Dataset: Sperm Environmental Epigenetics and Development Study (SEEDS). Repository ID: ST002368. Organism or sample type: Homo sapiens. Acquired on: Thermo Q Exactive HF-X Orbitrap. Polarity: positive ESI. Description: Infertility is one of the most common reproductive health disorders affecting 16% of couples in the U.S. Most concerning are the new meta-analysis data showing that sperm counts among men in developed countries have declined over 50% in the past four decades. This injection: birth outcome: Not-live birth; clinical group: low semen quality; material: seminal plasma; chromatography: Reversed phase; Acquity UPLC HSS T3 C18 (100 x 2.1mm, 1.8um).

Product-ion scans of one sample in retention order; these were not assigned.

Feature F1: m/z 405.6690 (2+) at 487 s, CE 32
[72.0811]=11 | [86.0963]=44 | [86.8449]=5 | [102.0561]=8 |
[110.0720]=8 | [202.6213]=6 | [247.5869]=21 | [261.5861]=24 |
[262.0845]=11 | [270.5924]=16 | [302.8040]=6 | [304.1340]=18 |
[304.6314]=8 | [318.1313]=7 | [318.6254]=10 | [327.1313]=88 |
[327.6341]=11 | [331.1964]=6 | [370.1438]=8 | [383.6739]=100 |
[384.1743]=28 | [525.7260]=6

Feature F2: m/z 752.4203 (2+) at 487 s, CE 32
[110.0715]=85 | [120.0808]=14 | [129.1023]=53 | [136.0757]=33 |
[156.0762]=6 | [185.1647]=7 | [235.1483]=16 | [240.1343]=9 |
[263.1415]=6 | [381.1702]=14 | [437.7162]=7 | [565.2964]=6 |
[583.3018]=7 | [694.3690]=7 | [743.9169]=12 | [744.3909]=9 |
[752.4155]=100 | [822.4504]=15 | [915.4888]=7 | [915.8358]=9 |
[921.5234]=12 | [933.4432]=6

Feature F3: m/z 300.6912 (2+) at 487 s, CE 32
[83.0609]=5 | [84.0809]=3 | [93.0447]=4 | [110.0715]=85 |
[111.0744]=3 | [141.0914]=2 | [156.0776]=7 | [211.1332]=3 |
[223.1420]=2 | [237.1596]=3 | [255.1760]=5 | [277.6901]=4 |
[282.0513]=2 | [291.6891]=6 | [292.1779]=3 | [300.6915]=100 |
[334.2386]=5 | [417.3111]=6 | [418.2964]=14 | [419.3041]=3 |
[463.3167]=33 | [464.3213]=7

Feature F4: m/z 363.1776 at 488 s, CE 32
[84.0804]=1 | [345.1660]=8 | [363.1776]=100

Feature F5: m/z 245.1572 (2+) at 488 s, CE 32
[70.0654]=32 | [81.0701]=26 | [85.0646]=12 | [87.0787]=15 |
[109.0643]=10 | [112.0873]=12 | [113.0345]=14 | [114.1026]=33 |
[120.0806]=17 | [145.0873]=12 | [152.0948]=10 | [165.1021]=9 |
[175.1188]=21 | [183.9119]=15 | [194.1221]=23 | [207.1317]=11 |
[214.1588]=15 | [215.1299]=10 | [227.1470]=32 | [236.1519]=100 |
[236.6534]=26 | [260.2015]=25

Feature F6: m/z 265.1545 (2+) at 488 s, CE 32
[84.0808]=7 | [86.0966]=7 | [110.0719]=30 | [112.1126]=7 |
[147.1132]=7 | [156.0761]=12 | [170.9970]=8 | [203.1177]=9 |
[204.1263]=7 | [212.1228]=7 | [219.1495]=9 | [224.1420]=27 |
[224.6440]=7 | [233.1466]=100 | [233.6476]=26 | [241.1556]=6 |
[242.1517]=53 | [242.6553]=13 | [247.1446]=25 | [256.1496]=51 |
[256.6514]=13 | [265.1584]=29

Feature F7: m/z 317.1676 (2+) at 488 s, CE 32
[67.0547]=10 | [81.0702]=25 | [107.0493]=55 | [109.0635]=13 |
[110.0719]=45 | [130.0879]=12 | [156.0774]=34 | [171.3141]=8 |
[215.6118]=9 | [216.2702]=11 | [266.1355]=9 | [281.1826]=9 |
[285.1600]=25 | [294.1666]=31 | [299.2075]=41 | [308.1635]=100 |
[308.6661]=37

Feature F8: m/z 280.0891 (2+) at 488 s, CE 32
[84.0444]=42 | [86.0967]=22 | [104.1063]=5 | [107.0490]=9 |
[136.0758]=29 | [188.0592]=6 | [206.0699]=15 | [221.0197]=8 |
[224.0791]=4 | [224.5734]=16 | [225.0736]=4 | [231.0990]=5 |
[233.5766]=4 | [247.1080]=20 | [268.0501]=4 | [280.0891]=100 |
[286.0604]=13 | [289.0939]=10 | [303.0858]=6 | [350.1381]=6 |
[356.0925]=4 | [448.1357]=8

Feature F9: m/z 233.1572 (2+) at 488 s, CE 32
[70.0653]=6 | [71.0858]=6 | [91.0544]=5 | [99.0803]=5 |
[114.1026]=8 | [130.0994]=6 | [131.0860]=15 | [153.1024]=100 |
[153.6039]=16 | [167.0999]=33 | [167.6007]=6 | [173.0492]=8 |
[175.1191]=23 | [176.1038]=6 | [201.0441]=11 | [201.0982]=8 |
[215.1459]=11 | [219.0242]=6 | [224.1521]=24 | [224.6537]=6 |
[233.1580]=31 | [349.2234]=5

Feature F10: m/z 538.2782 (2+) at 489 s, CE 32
[84.0441]=2 | [84.0805]=2 | [86.0961]=3 | [110.0716]=6 |
[129.1019]=2 | [134.5581]=1 | [134.5811]=1 | [188.0692]=1 |
[201.1242]=1 | [265.1930]=1 | [341.2084]=3 | [352.1868]=1 |
[359.2183]=4 | [364.1883]=1 | [374.2255]=1 | [454.2949]=2 |
[476.2771]=20 | [494.2872]=26 | [520.2778]=2 | [526.5183]=1 |
[528.7759]=1 | [538.2781]=100

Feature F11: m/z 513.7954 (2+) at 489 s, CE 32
[107.0490]=23 | [108.0804]=14 | [110.0718]=26 | [119.0493]=11 |
[121.0648]=13 | [123.0441]=18 | [128.5583]=16 | [128.5828]=12 |
[136.0767]=13 | [224.1659]=16 | [226.1233]=14 | [234.1496]=20 |
[258.1123]=18 | [272.1285]=84 | [332.2220]=14 | [338.1766]=12 |
[350.2332]=43 | [362.2347]=19 | [398.1973]=31 | [450.2670]=17 |
[468.2749]=100 | [496.2706]=59

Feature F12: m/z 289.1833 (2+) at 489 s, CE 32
[69.0701]=33 | [70.0653]=30 | [81.0701]=21 | [87.0553]=18 |
[112.0872]=19 | [171.0846]=27 | [175.1197]=42 | [184.1106]=17 |
[193.1149]=68 | [193.6178]=18 | [199.1158]=16 | [202.1207]=100 |
[202.6226]=23 | [210.1389]=18 | [213.1129]=50 | [218.6508]=22 |
[227.6562]=31 | [258.1638]=26 | [271.1594]=27 | [280.0899]=20 |
[280.1609]=88 | [280.6581]=24

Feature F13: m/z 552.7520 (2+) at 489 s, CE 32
[84.0445]=28 | [86.0965]=40 | [110.0717]=22 | [112.0868]=21 |
[141.0663]=23 | [159.0927]=38 | [185.0562]=21 | [188.0709]=100 |
[205.0972]=56 | [228.0983]=40 | [244.0920]=24 | [272.0874]=19 |
[474.2858]=27 | [507.2404]=45 | [513.2404]=21 | [521.7526]=39 |
[522.2445]=79 | [522.7444]=31 | [603.3245]=76 | [732.3671]=48 |
[833.4185]=50 | [834.4236]=21

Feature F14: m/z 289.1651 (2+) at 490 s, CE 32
[69.0702]=33 | [70.0651]=34 | [81.0697]=23 | [87.0794]=17 |
[112.0874]=22 | [171.0848]=24 | [175.1196]=41 | [184.1109]=17 |
[193.1157]=73 | [199.1149]=16 | [202.1210]=100 | [202.6239]=24 |
[204.1080]=15 | [210.1379]=20 | [213.1136]=49 | [218.6527]=20 |
[227.6562]=33 | [258.1652]=32 | [271.1585]=23 | [280.1593]=99 |
[280.6616]=30 | [463.3184]=15

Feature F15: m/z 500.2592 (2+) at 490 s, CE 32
[72.0806]=23 | [84.0810]=26 | [86.0964]=36 | [88.0390]=15 |
[110.0717]=100 | [112.1124]=24 | [129.1025]=30 | [152.0551]=18 |
[156.0775]=39 | [201.1235]=14 | [209.1295]=14 | [226.1551]=23 |
[227.1387]=50 | [254.1505]=14 | [488.5311]=16 | [488.7769]=21 |
[532.2728]=21 | [566.3355]=37 | [566.6647]=23 | [566.9860]=13 |
[647.3058]=13 | [746.3627]=18

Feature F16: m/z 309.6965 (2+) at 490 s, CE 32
[69.9186]=17 | [72.9368]=30 | [80.7025]=17 | [81.0695]=27 |
[84.0805]=56 | [110.0711]=84 | [130.0495]=36 | [136.0753]=100 |
[147.0770]=87 | [157.6537]=16 | [190.8716]=27 | [208.8833]=53 |
[209.8865]=21 | [216.2936]=21 | [218.8667]=35 | [250.1110]=88 |
[262.8946]=47 | [263.8974]=18 | [291.6873]=18 | [300.6901]=56 |
[301.1870]=25 | [317.2079]=17

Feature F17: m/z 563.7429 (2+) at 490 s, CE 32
[84.0443]=28 | [84.0807]=20 | [86.0965]=36 | [101.0721]=10 |
[102.0551]=9 | [110.0714]=50 | [120.0812]=8 | [129.1035]=16 |
[147.0760]=7 | [201.1247]=17 | [223.0820]=27 | [418.2632]=12 |
[433.7074]=21 | [436.2730]=7 | [448.7081]=10 | [526.7446]=50 |
[527.2450]=29 | [541.7488]=100 | [542.2458]=47 | [545.2902]=28 |
[546.3074]=13 | [547.3102]=7

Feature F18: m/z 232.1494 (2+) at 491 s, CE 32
[70.0652]=11 | [71.0856]=15 | [81.0335]=11 | [85.0287]=9 |
[99.0805]=11 | [112.0877]=9 | [114.1028]=27 | [132.0789]=36 |
[133.0867]=9 | [145.0863]=19 | [152.0950]=100 | [152.5964]=13 |
[166.0920]=42 | [175.0962]=11 | [175.1212]=10 | [200.1408]=11 |
[202.1407]=15 | [209.1468]=84 | [209.6494]=19 | [223.1445]=28 |
[232.1501]=98 | [262.2172]=10

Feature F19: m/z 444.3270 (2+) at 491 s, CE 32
[81.0700]=5 | [84.0808]=20 | [98.0967]=6 | [112.1122]=39 |
[129.1386]=9 | [172.1819]=3 | [203.2232]=5 | [381.7823]=3 |
[390.7838]=5 | [399.3000]=3 | [399.7946]=8 | [400.2974]=4 |
[408.3091]=6 | [408.8005]=13 | [409.3022]=5 | [417.3107]=12 |
[417.8054]=15 | [418.3067]=3 | [426.3166]=34 | [426.8159]=18 |
[435.3221]=100 | [435.8232]=38

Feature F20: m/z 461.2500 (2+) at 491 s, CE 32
[84.0444]=100 | [84.0810]=26 | [86.0963]=57 | [101.0709]=23 |
[129.0672]=15 | [132.1017]=37 | [197.1285]=23 | [243.1333]=19 |
[313.6662]=10 | [332.2258]=10 | [416.2858]=19 | [417.3165]=9 |
[419.2526]=35 | [421.2267]=11 | [425.2162]=10 | [443.2286]=11 |
[506.2937]=16 | [534.2921]=13 | [551.3154]=16 | [662.3362]=36 |
[663.3411]=13 | [790.4081]=13

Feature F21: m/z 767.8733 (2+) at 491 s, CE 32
[110.0718]=53 | [129.1025]=100 | [130.0503]=34 | [136.0757]=86 |
[145.0976]=54 | [147.0764]=44 | [212.1024]=40 | [223.1080]=57 |
[226.1213]=47 | [243.1451]=45 | [244.0923]=32 | [245.0759]=34 |
[256.1336]=61 | [371.1589]=55 | [389.2089]=42 | [500.1979]=93 |
[503.2556]=48 | [613.2812]=79 | [666.3198]=99 | [726.3691]=62 |
[765.3893]=59 | [878.4752]=44

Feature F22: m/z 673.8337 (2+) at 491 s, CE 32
[102.0552]=23 | [110.0714]=36 | [129.1028]=51 | [130.0499]=20 |
[136.0753]=42 | [147.0764]=20 | [226.1209]=21 | [227.0661]=23 |
[243.1428]=30 | [356.1087]=54 | [389.2102]=18 | [441.1952]=29 |
[469.1937]=100 | [470.1942]=15 | [503.2532]=23 | [582.2773]=58 |
[649.2944]=19 | [666.3220]=66 | [667.3212]=14 | [681.3608]=18 |
[765.3889]=35 | [878.4759]=13

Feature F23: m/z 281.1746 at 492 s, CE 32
[55.0544]=24 | [69.0702]=24 | [81.0702]=25 | [83.0854]=42 |
[93.0699]=34 | [105.0698]=21 | [107.0856]=25 | [109.0646]=29 |
[111.0807]=100 | [133.1013]=35 | [135.1168]=27 | [137.0596]=29 |
[147.1172]=27 | [185.1318]=23 | [187.1089]=22 | [226.8926]=23 |
[245.1546]=53 | [263.1634]=57 | [265.0249]=23 | [266.9280]=23 |
[266.9977]=24 | [281.1777]=50

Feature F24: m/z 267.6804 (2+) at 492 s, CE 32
[81.0701]=11 | [84.0812]=30 | [110.0720]=6 | [120.0811]=50 |
[136.0631]=17 | [191.1496]=26 | [200.1548]=10 | [226.6668]=28 |
[227.1678]=9 | [235.6724]=100 | [236.1762]=24 | [237.6549]=10 |
[244.6789]=17 | [249.6731]=13 | [250.1742]=7 | [258.6749]=59 |
[259.1753]=10 | [267.6814]=9 | [316.2299]=9 | [381.2891]=9 |
[399.3003]=18 | [427.2796]=6

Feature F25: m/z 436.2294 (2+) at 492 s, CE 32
[70.0650]=14 | [72.0808]=16 | [81.0697]=13 | [84.0807]=26 |
[85.0644]=8 | [86.0966]=10 | [98.0965]=100 | [110.0722]=14 |
[112.1119]=31 | [187.1083]=13 | [197.1655]=66 | [225.1625]=16 |
[297.1230]=9 | [409.3078]=8 | [417.3224]=8 | [417.8077]=8 |
[426.3169]=18 | [426.8136]=32 | [427.3141]=14 | [532.2668]=29 |
[647.2983]=48 | [648.3013]=10

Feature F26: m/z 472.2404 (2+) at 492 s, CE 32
[83.0604]=1 | [95.0604]=7 | [107.0644]=1 | [110.0716]=9 |
[112.0874]=2 | [131.0857]=1 | [222.1487]=1 | [259.1681]=1 |
[316.2044]=2 | [334.2378]=4 | [346.2378]=2 | [359.2206]=1 |
[410.2773]=2 | [415.7007]=1 | [428.2909]=100 | [454.2737]=1

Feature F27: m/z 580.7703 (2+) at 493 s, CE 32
[120.0812]=100 | [121.0843]=5 | [183.1494]=7 | [249.1234]=14 |
[255.1092]=6 | [267.1339]=24 | [320.6427]=8 | [369.1686]=18 |
[391.1640]=9 | [411.7137]=14 | [425.7094]=5 | [526.2365]=11 |
[549.7710]=9 | [550.2724]=5 | [612.2877]=8 | [623.2529]=6 |
[640.2798]=58 | [641.2807]=12 | [684.2707]=13 | [822.4206]=14 |
[850.4174]=31 | [851.4194]=10

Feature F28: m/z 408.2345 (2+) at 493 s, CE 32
[84.0444]=23 | [86.0965]=100 | [87.0999]=3 | [101.0711]=12 |
[129.0662]=5 | [132.1021]=30 | [171.1122]=7 | [197.1285]=4 |
[198.0874]=3 | [213.1113]=5 | [216.0986]=3 | [222.1179]=4 |
[228.1359]=4 | [230.6288]=4 | [240.0962]=3 | [245.1860]=6 |
[286.1462]=6 | [297.1552]=3 | [408.2292]=13 | [443.2245]=4 |
[460.2536]=4 | [571.2846]=8

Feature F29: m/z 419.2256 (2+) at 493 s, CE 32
[86.0965]=100 | [87.1000]=3 | [132.1020]=9 | [143.1180]=6 |
[171.1128]=11 | [283.1391]=2 | [297.1342]=4 | [324.1283]=3 |
[339.6804]=7 | [352.1239]=2 | [370.1346]=3 | [452.1866]=4 |
[498.1925]=6 | [565.2681]=6 | [593.2687]=7 | [594.2632]=2 |
[611.2773]=4 | [667.3365]=9 | [678.3524]=3 | [706.3490]=4 |
[724.3611]=24 | [725.3596]=6

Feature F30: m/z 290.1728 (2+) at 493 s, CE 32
[69.0702]=27 | [70.0654]=27 | [112.0866]=15 | [130.0993]=11 |
[137.0890]=14 | [171.1207]=17 | [175.1208]=19 | [179.0992]=18 |
[194.1234]=100 | [194.6256]=21 | [200.1228]=27 | [203.1286]=41 |
[203.6308]=13 | [223.1216]=19 | [240.1524]=14 | [259.1726]=16 |
[263.1558]=33 | [263.6586]=14 | [272.1652]=19 | [281.1667]=74 |
[281.6691]=26 | [290.1699]=33
